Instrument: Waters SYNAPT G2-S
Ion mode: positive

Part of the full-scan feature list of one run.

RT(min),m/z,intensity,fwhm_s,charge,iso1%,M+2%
9.49,410.954,5.8e2,7,-,-,-
9.49,130.050,4.0e2,11,-,-,-
9.49,290.134,4.0e2,6,-,-,-
9.51,136.932,3.9e2,6,-,-,-
9.52,382.985,1.1e3,5,1,22,-
9.52,419.111,8.6e2,6,-,-,-
9.52,421.045,8.5e2,4,-,-,-
9.52,403.036,6.9e2,4,-,-,-
9.52,432.926,5.2e2,6,-,-,-
9.54,400.996,8.6e2,6,-,-,-
9.54,756.944,4.3e2,6,-,-,-
9.56,520.984,1.2e3,5,-,-,-
9.56,317.017,1.2e3,9,-,-,-
9.56,541.987,9.3e2,7,2,34,-
9.56,124.991,9.0e2,16,-,-,-
9.56,328.955,4.9e2,8,-,-,-
9.56,386.986,4.4e2,5,-,-,-
9.56,309.008,4.2e2,17,-,-,-
9.58,433.991,2.0e3,6,2,30,-
9.58,186.991,1.9e3,9,-,-,-
9.58,540.989,1.5e3,6,2,53,-
9.58,534.502,1.4e3,8,2,72,-
9.58,734.977,1.2e3,8,1,57,-
9.58,845.006,1.2e3,6,-,-,-
9.58,652.982,1.1e3,11,-,-,-
9.58,361.006,9.9e2,7,-,-,-
9.58,330.987,8.0e2,8,-,-,-
9.58,352.998,6.8e2,12,-,-,-
9.58,426.977,6.1e2,6,-,-,-
9.58,291.002,5.9e2,14,-,-,-
9.58,630.014,5.8e2,11,-,-,-
9.58,342.994,5.1e2,5,-,-,-
9.58,445.475,4.9e2,7,-,-,-
9.58,743.974,4.8e2,13,-,-,-
9.58,393.981,4.5e2,31,-,-,-
9.58,255.034,4.4e2,11,-,-,-
9.58,629.510,4.4e2,9,-,-,-
9.59,329.989,1.9e3,9,2,62,-
9.59,505.006,1.1e3,25,1,32,-
9.59,542.951,9.9e2,8,-,-,-
9.59,647.987,9.8e2,8,2,67,-
9.59,240.041,9.8e2,12,-,-,-
9.59,599.054,8.3e2,11,1,42,-
9.59,318.998,7.0e2,6,-,-,-
9.59,196.052,6.9e2,10,-,-,-
9.59,460.953,5.8e2,5,-,-,-
9.59,168.981,5.5e2,9,-,-,-
9.59,574.499,5.3e2,12,-,-,-
9.59,197.048,4.4e2,12,-,-,-
9.59,447.974,4.3e2,9,-,-,-
9.61,658.971,2.0e3,11,1,53,54
9.61,283.029,1.8e3,16,-,-,-
9.61,273.044,1.6e3,20,-,-,-
9.61,736.007,1.4e3,5,2,80,-
9.61,265.019,9.0e2,14,-,-,-
9.61,211.045,8.9e2,15,-,-,-
9.61,330.992,8.9e2,10,-,-,-
9.61,585.982,7.8e2,12,2,92,-
9.61,755.981,6.6e2,7,2,60,-
9.61,843.003,5.9e2,8,2,122,-
9.61,140.988,5.4e2,13,-,-,-
9.61,592.971,5.1e2,8,2,103,-
9.61,690.486,4.8e2,12,-,-,-
9.61,168.998,4.2e2,12,-,-,-
9.61,625.013,4.0e2,8,-,-,-
9.61,655.974,3.9e2,5,-,-,-
9.63,327.019,2.3e3,13,1,25,22
9.63,419.014,2.2e3,10,2,42,-
9.63,640.000,2.1e3,10,2,99,-
9.63,728.022,2.1e3,7,2,101,-
9.63,543.985,1.6e3,8,2,90,-
9.63,651.982,1.5e3,6,2,61,-
9.63,303.019,1.1e3,15,1,26,-
9.63,215.003,1.1e3,8,-,-,-
9.63,650.983,1.0e3,6,2,98,-
9.63,621.525,8.4e2,6,1,52,-
9.63,799.982,6.4e2,5,2,51,-
9.63,688.988,6.4e2,8,2,97,-
9.63,629.013,6.2e2,8,-,-,-
9.63,332.983,5.9e2,10,-,-,-
9.63,234.993,5.6e2,10,-,-,-
9.63,654.479,5.3e2,4,2,124,-
9.63,143.037,5.3e2,18,-,-,-
9.63,551.973,4.8e2,8,2,60,-
9.63,102.010,4.7e2,14,-,-,-
9.63,238.020,4.4e2,15,-,-,-
9.63,185.042,4.2e2,33,-,-,-
9.63,167.055,4.0e2,16,-,-,-
9.63,653.978,3.9e2,7,-,-,-
9.63,134.993,3.9e2,17,-,-,-
9.64,127.024,2.2e3,15,1,17,-
9.64,101.009,2.1e3,14,-,-,-
9.64,644.494,2.0e3,7,1,33,-
9.64,739.006,2.0e3,7,2,103,-
9.64,643.495,1.8e3,8,-,-,-
9.64,109.014,1.7e3,25,-,-,-
9.64,297.995,1.7e3,8,1,25,-
9.64,176.019,1.6e3,17,1,22,21
9.64,148.024,1.6e3,11,-,-,-
9.64,298.991,1.5e3,8,-,-,-
9.64,746.994,1.3e3,7,2,103,-
9.64,125.026,1.3e3,12,-,-,-
9.64,169.046,1.1e3,14,-,-,-
9.64,257.014,1.1e3,13,-,-,-
9.64,195.030,1.1e3,15,-,-,-
9.64,846.008,1.0e3,6,2,83,-
9.64,835.522,9.5e2,7,1,71,-
9.64,221.029,9.5e2,11,-,-,-
9.64,680.992,9.1e2,8,2,126,-
9.64,510.989,9.0e2,6,-,-,-
9.64,196.027,7.4e2,16,-,-,-
9.64,439.982,6.5e2,7,2,74,-
9.64,691.984,6.5e2,8,2,100,-
9.64,759.982,6.5e2,6,-,-,-
9.64,197.010,6.1e2,7,-,-,-
9.64,197.029,5.6e2,11,-,-,-
9.64,341.003,5.4e2,12,-,-,-
9.64,191.103,4.6e2,18,-,-,-
9.64,177.998,4.6e2,17,-,-,-
9.64,340.006,4.5e2,11,-,-,-
9.64,111.011,4.5e2,7,-,-,-
9.64,214.036,4.4e2,11,-,-,-
9.64,754.984,4.4e2,11,-,-,-
9.64,366.997,4.2e2,8,-,-,-
9.64,757.986,4.2e2,6,-,-,-
9.64,681.058,4.1e2,7,-,-,-
9.64,548.944,3.9e2,8,-,-,-
9.66,195.013,2.2e3,16,-,-,-
9.66,740.972,1.8e3,10,1,61,70
9.66,643.492,1.4e3,10,-,-,-
9.66,357.014,1.2e3,8,-,-,-
9.66,140.056,1.2e3,14,-,-,-
9.66,339.003,1.1e3,10,-,-,-
9.66,153.003,9.7e2,29,-,-,-
9.66,210.024,9.7e2,12,-,-,-
9.66,477.986,9.6e2,10,2,94,-
9.66,692.982,9.5e2,9,2,52,-
9.66,151.041,8.3e2,15,-,-,-
9.66,584.982,7.9e2,7,2,104,-
9.66,328.019,7.2e2,10,-,-,-
9.66,241.037,6.9e2,16,-,-,-
9.66,152.037,6.8e2,15,-,-,-
9.66,241.018,6.6e2,10,-,-,-
9.66,758.984,6.3e2,9,2,67,-
9.66,440.982,6.2e2,9,2,56,-
9.66,333.985,5.5e2,4,-,-,-
9.66,466.948,4.9e2,10,-,-,-
9.66,225.008,4.8e2,6,-,-,-
9.66,574.997,4.8e2,16,-,-,-
9.66,546.982,4.7e2,5,-,-,-
9.66,110.015,4.6e2,13,-,-,-
9.66,788.497,4.5e2,9,2,145,-
9.66,547.980,4.5e2,5,-,-,-
9.66,141.051,4.1e2,23,-,-,-
9.68,143.030,1.4e3,9,-,-,-
9.68,489.026,1.3e3,9,-,-,-
9.68,192.014,1.3e3,19,-,-,-
9.68,125.008,9.7e2,13,-,-,-
9.68,680.999,8.7e2,13,-,-,-
9.68,721.000,8.5e2,26,-,-,-
9.68,143.019,7.4e2,17,-,-,-
9.68,405.097,7.2e2,15,-,-,-
9.68,529.975,4.7e2,29,-,-,-
9.68,168.050,4.6e2,14,-,-,-
9.68,170.048,4.0e2,10,-,-,-
9.71,213.037,9.9e2,12,-,-,-
9.71,274.042,6.9e2,13,-,-,-
9.71,466.955,6.1e2,16,-,-,-
9.71,450.981,5.3e2,8,-,-,-
9.71,212.041,5.3e2,17,-,-,-
9.71,129.020,5.0e2,15,-,-,-
9.71,149.026,4.0e2,16,-,-,-
9.74,720.002,1.0e3,22,-,-,-
9.74,624.950,6.0e2,32,-,-,-
9.76,230.991,5.8e2,18,-,-,-
9.76,142.042,4.6e2,31,-,-,-
9.78,684.199,6.2e2,17,-,-,-
9.79,505.122,5.5e2,4,-,-,-
9.79,460.960,4.3e2,13,-,-,-
9.81,133.098,5.1e2,12,-,-,-
9.81,328.957,4.0e2,14,-,-,-
9.83,245.124,7.1e2,5,-,-,-
9.83,347.091,6.9e2,11,-,-,-
9.83,130.098,6.2e2,11,-,-,-
9.83,463.065,5.7e2,7,1,28,-
9.83,445.990,4.0e2,10,-,-,-
9.84,311.100,7.5e2,13,-,-,-
9.86,290.145,2.0e3,13,-,-,-
9.86,158.092,1.2e3,15,-,-,-
9.86,436.988,7.0e2,7,-,-,-
9.88,389.114,1.7e3,14,1,22,18
9.88,196.993,1.1e3,13,-,-,-
9.88,116.071,1.1e3,17,-,-,-
9.88,450.976,6.5e2,6,-,-,-
9.90,446.984,6.5e2,17,-,-,-
9.90,334.949,5.7e2,18,-,-,-
9.90,411.990,4.9e2,16,-,-,-
9.90,537.497,4.2e2,10,2,73,-
9.90,208.969,4.0e2,30,-,-,-
9.91,249.071,7.9e2,16,-,-,-
9.91,180.975,6.7e2,19,-,-,-
9.91,535.997,6.4e2,7,-,-,-
9.91,510.990,6.1e2,8,-,-,-
9.91,195.033,5.9e2,10,-,-,-
9.91,632.006,4.3e2,6,-,-,-
9.91,432.925,4.3e2,26,-,-,-
9.91,512.986,4.2e2,9,-,-,-
9.93,644.993,1.7e3,10,-,-,-
9.93,195.027,7.9e2,11,-,-,-
9.93,814.059,6.6e2,8,-,-,-
9.93,450.982,5.8e2,6,-,-,-
9.93,358.016,4.5e2,10,-,-,-
9.93,184.045,4.5e2,31,-,-,-
9.95,161.980,1.0e3,22,-,-,-
9.95,357.015,9.4e2,11,-,-,-
9.95,225.008,7.0e2,16,-,-,-
9.95,489.024,6.4e2,7,-,-,-
9.95,196.013,5.8e2,23,-,-,-
9.95,144.032,4.7e2,9,-,-,-
9.95,759.219,4.0e2,8,-,-,-
9.98,298.991,1.2e3,13,-,-,-
9.98,126.022,1.1e3,38,-,-,-
9.98,142.035,1.0e3,11,-,-,-
9.98,250.980,7.5e2,37,-,-,-
9.98,167.037,7.0e2,6,-,-,-
9.99,410.985,5.7e2,5,-,-,-
9.99,410.956,4.4e2,23,-,-,-
10.01,559.095,5.4e2,6,-,-,-
10.01,206.990,5.4e2,33,-,-,-
10.01,294.969,4.4e2,16,-,-,-
10.01,120.954,4.2e2,19,-,-,-
10.03,787.171,1.9e3,4,1,58,-
10.03,233.149,4.0e2,12,-,-,-
10.03,527.155,3.9e2,7,-,-,-
10.04,262.139,1.4e3,11,-,-,-
10.04,215.015,8.0e2,5,-,-,-
10.04,691.201,6.0e2,12,-,-,-
10.06,666.244,1.0e3,12,1,38,-
10.06,737.155,7.8e2,21,1,56,41
10.08,333.132,5.2e2,11,-,-,-
10.10,143.038,4.7e2,6,-,-,-
10.11,252.134,1.7e3,12,1,14,-
10.11,194.117,4.4e2,17,-,-,-
10.11,715.180,4.0e2,13,-,-,-
10.13,144.138,8.6e2,21,-,-,-
10.13,209.128,7.5e2,13,-,-,-
10.13,457.202,5.3e2,11,-,-,-
10.15,430.197,8.9e2,4,-,-,-
10.15,467.123,7.1e2,13,1,26,-
10.15,307.101,6.6e2,6,-,-,-
10.15,126.091,6.1e2,7,-,-,-
10.15,275.148,5.7e2,15,-,-,-
10.15,389.130,5.0e2,17,-,-,-
10.15,193.134,4.2e2,16,-,-,-
10.15,527.147,4.0e2,7,-,-,-
10.16,787.173,2.1e3,9,-,-,-
10.16,690.208,2.1e3,12,1,31,-
10.16,145.049,1.6e3,11,-,-,-
10.16,678.211,1.2e3,5,1,56,-
10.16,407.103,7.7e2,12,1,37,-
10.16,789.172,6.0e2,5,-,-,-
10.16,237.122,5.7e2,12,-,-,-
10.16,289.090,5.6e2,10,-,-,-
10.16,597.185,5.4e2,4,-,-,-
10.16,208.096,4.4e2,14,-,-,-
10.16,228.120,4.2e2,11,-,-,-
10.16,146.082,4.2e2,19,-,-,-
10.18,813.333,1.3e3,7,1,24,-
10.18,260.196,1.0e3,17,1,15,-
10.18,127.039,6.4e2,13,-,-,-
10.18,212.128,5.4e2,13,-,-,-
10.18,193.132,4.7e2,10,-,-,-
10.20,110.060,1.2e3,13,-,-,-
10.20,176.107,4.8e2,12,-,-,-
10.20,271.113,4.4e2,10,-,-,-
10.20,179.118,4.0e2,16,-,-,-
10.22,147.113,2.3e3,16,1,13,-
10.22,331.134,2.2e3,18,1,29,-
10.22,373.243,1.4e3,13,1,23,-
10.22,180.102,8.7e2,11,-,-,-
10.22,256.118,6.7e2,17,-,-,-
10.22,164.107,4.3e2,15,-,-,-
10.24,347.120,1.3e3,15,1,21,-
10.24,429.111,1.1e3,11,1,27,22
10.24,246.133,1.1e3,7,-,-,-
10.24,241.103,7.7e2,17,-,-,-
10.24,643.105,4.7e2,11,-,-,-
10.26,361.108,8.8e2,12,-,-,-
10.26,171.148,7.1e2,10,-,-,-
10.26,639.292,4.3e2,10,-,-,-
10.28,331.146,2.1e3,14,1,13,-
10.28,429.010,5.3e2,8,-,-,-
10.28,408.034,4.4e2,15,-,-,-
10.36,247.185,9.8e2,11,-,-,-
10.36,199.180,4.8e2,15,-,-,-
10.36,229.154,4.4e2,34,-,-,-
10.36,129.125,4.3e2,15,-,-,-
10.38,128.623,1.8e3,19,-,-,-
10.38,361.364,1.1e3,106,-,-,-
10.38,758.218,5.5e2,14,-,-,-
10.40,245.186,5.1e2,9,-,-,-
10.42,189.178,5.9e2,30,-,-,-
10.42,357.184,4.2e2,21,-,-,-
10.45,213.026,5.0e2,8,-,-,-
10.47,171.149,1.5e3,25,-,-,-
10.47,159.113,1.1e3,18,-,-,-
10.47,199.144,8.1e2,13,-,-,-
10.47,114.128,8.0e2,21,-,-,-
10.47,256.119,4.3e2,14,-,-,-
10.53,144.617,5.8e2,10,-,-,-
10.53,605.778,4.2e2,10,2,74,-
10.56,375.222,7.6e2,8,1,19,-
10.56,435.207,4.4e2,13,-,-,-
10.60,179.128,6.9e2,12,-,-,-
10.65,130.123,5.2e2,21,-,-,-
10.69,605.276,1.2e3,7,2,58,-
10.69,283.130,3.9e2,19,-,-,-
10.72,484.274,6.5e2,12,-,-,-
10.72,185.127,4.0e2,12,-,-,-
10.74,242.641,8.2e2,10,-,-,-
10.80,369.249,2.3e3,14,1,20,-
10.82,755.339,4.8e2,8,2,57,-
10.85,273.145,7.1e2,6,-,-,-
10.87,313.139,5.9e2,56,-,-,-
10.89,138.055,4.9e2,24,-,-,-
10.94,312.976,4.3e2,8,-,-,-
10.97,459.198,5.8e2,4,-,-,-
10.97,487.162,5.0e2,17,1,40,-
10.99,829.278,1.1e3,12,-,-,-
11.02,846.305,1.3e3,13,1,21,-
11.02,253.154,4.9e2,15,-,-,-
11.02,578.265,4.0e2,16,2,100,-
11.09,240.268,1.0e3,111,-,-,-
11.09,380.185,5.6e2,16,2,47,-
11.10,250.092,5.1e2,10,-,-,-
11.14,254.101,1.9e3,79,-,-,-
11.15,138.055,4.2e2,16,-,-,-
11.15,674.194,3.9e2,11,-,-,-
11.17,194.102,4.2e2,24,-,-,-
11.19,250.092,7.0e2,19,-,-,-
11.19,227.110,6.6e2,64,-,-,-
11.19,298.185,4.7e2,14,-,-,-
11.19,206.044,4.4e2,11,-,-,-
11.19,298.095,4.0e2,19,-,-,-
11.22,381.146,7.2e2,37,1,32,-
11.22,170.082,4.0e2,15,-,-,-
11.24,317.150,1.1e3,8,1,11,16
11.24,156.065,5.7e2,47,-,-,-
11.24,279.093,4.6e2,55,-,-,-
11.26,334.337,1.3e3,84,-,-,-
11.26,413.215,4.3e2,7,-,-,-
11.27,468.076,4.6e2,5,-,-,-
11.32,288.227,1.4e3,15,-,-,-
11.32,283.127,5.7e2,72,-,-,-
11.37,649.212,9.1e2,5,-,-,-
11.37,667.225,9.0e2,11,-,-,-
11.37,487.161,8.2e2,6,-,-,-
11.37,325.112,5.2e2,10,-,-,-
11.37,684.198,5.0e2,15,-,-,-
11.39,649.218,7.3e2,5,-,-,-
11.41,126.055,1.0e3,79,-,-,-
11.41,762.906,6.9e2,5,2,85,-
11.41,124.087,4.5e2,25,-,-,-
11.41,256.117,4.4e2,20,-,-,-
11.41,472.218,3.9e2,19,-,-,-
11.42,471.216,2.0e3,22,1,19,-
11.42,236.149,8.9e2,72,-,-,-
11.42,616.256,4.6e2,13,-,-,-
11.54,284.330,1.0e3,110,1,29,-
11.54,413.211,8.5e2,20,-,-,-
11.62,325.159,8.9e2,20,-,-,-
11.66,210.112,5.4e2,22,-,-,-
11.67,793.373,7.0e2,4,2,56,-
11.74,811.269,6.2e2,6,-,-,-
11.76,115.322,4.1e2,10,-,-,-
11.81,495.099,6.1e2,11,-,-,-
11.81,115.696,4.9e2,15,-,-,-
11.83,279.092,5.2e2,48,-,-,-
11.83,186.021,5.0e2,57,-,-,-
11.83,115.659,3.9e2,12,-,-,-
11.86,115.836,5.1e2,10,-,-,-
11.91,261.051,5.4e2,11,-,-,-
11.91,115.917,4.6e2,11,-,-,-
11.93,115.331,4.3e2,11,-,-,-
11.96,115.818,5.9e2,13,-,-,-
11.96,181.988,4.5e2,14,-,-,-
11.96,115.485,4.5e2,13,-,-,-
11.96,182.771,4.3e2,6,-,-,-
11.96,182.900,4.0e2,10,-,-,-
11.98,115.716,8.2e2,9,-,-,-
11.98,115.434,6.5e2,18,-,-,-
11.98,299.144,6.0e2,8,-,-,-
11.98,115.890,4.6e2,12,-,-,-
11.99,182.161,5.5e2,7,-,-,-
12.01,115.375,9.6e2,10,-,-,-
12.01,115.337,9.0e2,13,-,-,-
12.01,115.287,8.1e2,18,-,-,-
12.01,115.384,6.2e2,5,-,-,-
12.01,115.191,4.7e2,8,-,-,-
12.03,115.326,8.1e2,10,-,-,-
